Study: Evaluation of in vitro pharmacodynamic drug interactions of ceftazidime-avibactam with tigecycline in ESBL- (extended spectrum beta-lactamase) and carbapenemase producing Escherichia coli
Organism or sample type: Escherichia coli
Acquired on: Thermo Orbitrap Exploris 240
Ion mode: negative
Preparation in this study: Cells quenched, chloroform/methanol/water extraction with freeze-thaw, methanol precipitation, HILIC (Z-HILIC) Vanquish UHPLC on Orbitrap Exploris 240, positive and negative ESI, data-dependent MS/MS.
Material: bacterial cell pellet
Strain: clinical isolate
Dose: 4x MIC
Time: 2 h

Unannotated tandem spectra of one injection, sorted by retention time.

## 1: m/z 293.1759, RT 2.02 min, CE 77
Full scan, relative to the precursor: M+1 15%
71.014 5
192.116 5
193.161 4
220.147 48
221.155 100
236.105 63

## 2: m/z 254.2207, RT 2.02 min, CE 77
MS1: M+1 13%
59.708 4
131.357 5
150.115 5
213.984 6
254.221 100

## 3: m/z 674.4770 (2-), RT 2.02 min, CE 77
140.012 7
141.073 3
152.997 6
227.202 28
239.202 11
241.217 35
253.183 4
253.217 100
254.220 4
255.233 17
256.235 4
267.232 58
281.249 3
438.266 4

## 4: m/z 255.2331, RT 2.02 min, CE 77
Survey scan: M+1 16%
255.165 1
255.233 100

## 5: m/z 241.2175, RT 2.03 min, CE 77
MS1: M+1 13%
52.380 6
241.217 100

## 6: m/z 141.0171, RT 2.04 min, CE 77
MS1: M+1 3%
59.014 100

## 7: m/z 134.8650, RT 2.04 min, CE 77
44.002 1
61.011 1
91.056 2
99.926 7
110.107 1
113.079 2
127.023 2
134.866 100

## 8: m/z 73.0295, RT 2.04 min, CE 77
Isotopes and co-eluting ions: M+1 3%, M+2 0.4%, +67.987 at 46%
73.030 100

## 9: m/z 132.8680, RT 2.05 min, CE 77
54.471 2
56.831 1
75.214 2
89.092 2
89.132 1
121.424 1
122.227 1
132.868 100

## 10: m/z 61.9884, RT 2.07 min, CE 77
45.994 6
61.988 100

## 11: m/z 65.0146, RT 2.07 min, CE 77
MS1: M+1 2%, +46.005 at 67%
60.359 3
65.015 100

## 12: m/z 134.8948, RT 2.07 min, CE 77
91.055 5
96.992 2
99.926 12
115.098 2
134.895 100

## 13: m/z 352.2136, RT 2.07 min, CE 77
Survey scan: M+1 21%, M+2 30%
59.014 54
221.156 100
235.122 58
258.012 39
273.983 40

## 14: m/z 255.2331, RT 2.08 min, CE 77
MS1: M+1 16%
255.165 1
255.233 100

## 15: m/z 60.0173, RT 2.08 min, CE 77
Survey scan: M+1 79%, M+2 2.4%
60.017 100

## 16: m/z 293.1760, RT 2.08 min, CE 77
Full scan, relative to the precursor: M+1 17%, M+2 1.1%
71.014 4
192.117 6
193.161 3
220.147 49
221.155 100
236.106 58
293.179 4

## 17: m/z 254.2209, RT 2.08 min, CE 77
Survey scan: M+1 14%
166.593 5
254.221 100

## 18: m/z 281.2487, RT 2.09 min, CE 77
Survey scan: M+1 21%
53.995 1
281.249 100

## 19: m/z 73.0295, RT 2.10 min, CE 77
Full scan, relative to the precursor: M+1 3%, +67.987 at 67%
68.478 2
73.030 100

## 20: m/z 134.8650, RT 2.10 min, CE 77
45.066 1
63.932 1
99.926 6
134.866 100

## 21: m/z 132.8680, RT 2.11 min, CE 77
41.045 2
108.038 2
129.914 2
132.868 100

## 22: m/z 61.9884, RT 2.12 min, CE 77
45.994 6
61.988 100

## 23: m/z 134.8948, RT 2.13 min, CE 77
65.072 2
99.926 15
134.895 100

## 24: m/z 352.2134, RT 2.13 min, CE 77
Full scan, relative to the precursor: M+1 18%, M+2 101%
59.014 76
122.909 46
221.155 60
235.122 100

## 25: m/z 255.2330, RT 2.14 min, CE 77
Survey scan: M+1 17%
255.233 100

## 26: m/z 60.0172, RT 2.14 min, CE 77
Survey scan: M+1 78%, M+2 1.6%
60.017 100

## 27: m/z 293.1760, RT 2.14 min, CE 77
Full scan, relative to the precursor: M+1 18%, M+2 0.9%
71.014 5
192.116 7
193.160 4
220.147 48
221.155 100
236.106 60
293.180 4

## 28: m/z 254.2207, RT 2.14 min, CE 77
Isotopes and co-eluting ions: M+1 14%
53.946 4
84.418 5
108.512 5
254.221 100

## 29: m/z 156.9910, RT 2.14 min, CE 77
59.014 100
112.922 22

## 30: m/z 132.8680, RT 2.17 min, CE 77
45.368 2
45.448 2
51.285 2
58.522 2
60.024 2
66.415 2
126.708 2
132.868 100

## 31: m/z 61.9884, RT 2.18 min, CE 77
45.994 8
61.988 100

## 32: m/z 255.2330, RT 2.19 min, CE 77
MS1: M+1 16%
237.223 1
255.233 100

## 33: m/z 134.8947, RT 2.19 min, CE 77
93.057 3
99.926 14
134.895 100

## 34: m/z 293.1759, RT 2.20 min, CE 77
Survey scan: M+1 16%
71.014 6
192.116 6
193.161 3
220.147 47
221.155 100
236.105 65
293.178 4

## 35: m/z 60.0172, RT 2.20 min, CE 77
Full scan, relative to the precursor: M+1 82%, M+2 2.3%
60.017 100

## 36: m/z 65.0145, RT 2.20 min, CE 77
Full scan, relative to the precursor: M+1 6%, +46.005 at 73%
64.007 4
65.015 100

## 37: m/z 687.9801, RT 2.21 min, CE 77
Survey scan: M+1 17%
78.959 18
140.012 6
253.217 100
255.233 40
281.248 5

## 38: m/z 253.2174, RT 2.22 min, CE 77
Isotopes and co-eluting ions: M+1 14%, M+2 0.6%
209.156 5
253.217 100

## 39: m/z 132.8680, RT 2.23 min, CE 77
41.799 1
48.181 2
49.444 2
60.147 2
132.868 100

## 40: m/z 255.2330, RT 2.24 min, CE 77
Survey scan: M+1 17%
255.233 100

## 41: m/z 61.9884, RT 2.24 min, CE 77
45.994 8
61.988 100

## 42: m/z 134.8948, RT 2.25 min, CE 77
91.056 4
99.926 16
134.895 100

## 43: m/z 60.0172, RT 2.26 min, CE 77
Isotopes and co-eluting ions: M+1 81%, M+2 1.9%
60.017 100

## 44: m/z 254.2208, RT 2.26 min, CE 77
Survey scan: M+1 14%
59.269 6
112.539 5
125.742 5
254.221 100

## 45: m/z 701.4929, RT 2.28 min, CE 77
78.959 66
140.012 8
145.143 9
152.996 22
253.218 80
254.221 46
255.233 58
256.238 14
267.233 100
268.236 38
281.249 75
282.252 19
315.017 8
495.677 10

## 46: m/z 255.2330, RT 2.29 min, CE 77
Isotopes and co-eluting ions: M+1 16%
255.162 1
255.233 100

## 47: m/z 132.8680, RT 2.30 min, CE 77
66.172 2
69.533 2
132.868 100

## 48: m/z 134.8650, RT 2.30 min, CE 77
53.983 2
91.055 7
99.926 12
134.866 100

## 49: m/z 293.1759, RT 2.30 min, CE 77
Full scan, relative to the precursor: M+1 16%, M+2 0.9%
71.014 7
192.116 6
193.160 4
220.147 50
221.155 100
236.106 66
293.178 4

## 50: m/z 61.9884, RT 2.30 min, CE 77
45.993 8
61.988 100

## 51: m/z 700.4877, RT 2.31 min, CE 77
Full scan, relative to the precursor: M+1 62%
78.959 23
80.013 3
140.012 5
152.996 9
183.785 3
183.807 3
196.035 3
253.217 100
255.234 17
267.233 71
281.249 32
282.253 6
417.462 3
464.277 3

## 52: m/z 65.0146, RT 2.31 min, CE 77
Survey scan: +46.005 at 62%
65.015 100

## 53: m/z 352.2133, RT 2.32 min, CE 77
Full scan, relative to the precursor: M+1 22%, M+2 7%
59.014 50
121.908 31
221.155 100
235.121 87

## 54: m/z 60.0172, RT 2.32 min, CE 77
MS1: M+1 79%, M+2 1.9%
60.017 100

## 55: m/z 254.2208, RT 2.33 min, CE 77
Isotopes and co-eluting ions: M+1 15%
177.173 5
247.033 5
254.221 100

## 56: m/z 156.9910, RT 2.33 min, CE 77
59.014 100
77.893 10
114.113 11
153.087 12

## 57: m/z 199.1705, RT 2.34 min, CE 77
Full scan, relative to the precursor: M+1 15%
47.579 12
51.485 11
58.153 12
71.852 10
76.101 10
95.410 10
151.136 11
154.594 11
187.331 9
199.170 100

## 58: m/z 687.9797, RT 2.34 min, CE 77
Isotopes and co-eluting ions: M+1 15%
78.959 19
140.012 6
196.038 3
253.217 100
255.233 40
281.249 6

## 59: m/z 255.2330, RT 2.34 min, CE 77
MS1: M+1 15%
255.091 1
255.233 100
255.303 1

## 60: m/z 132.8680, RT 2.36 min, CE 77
51.002 2
65.015 3
72.014 2
132.868 100
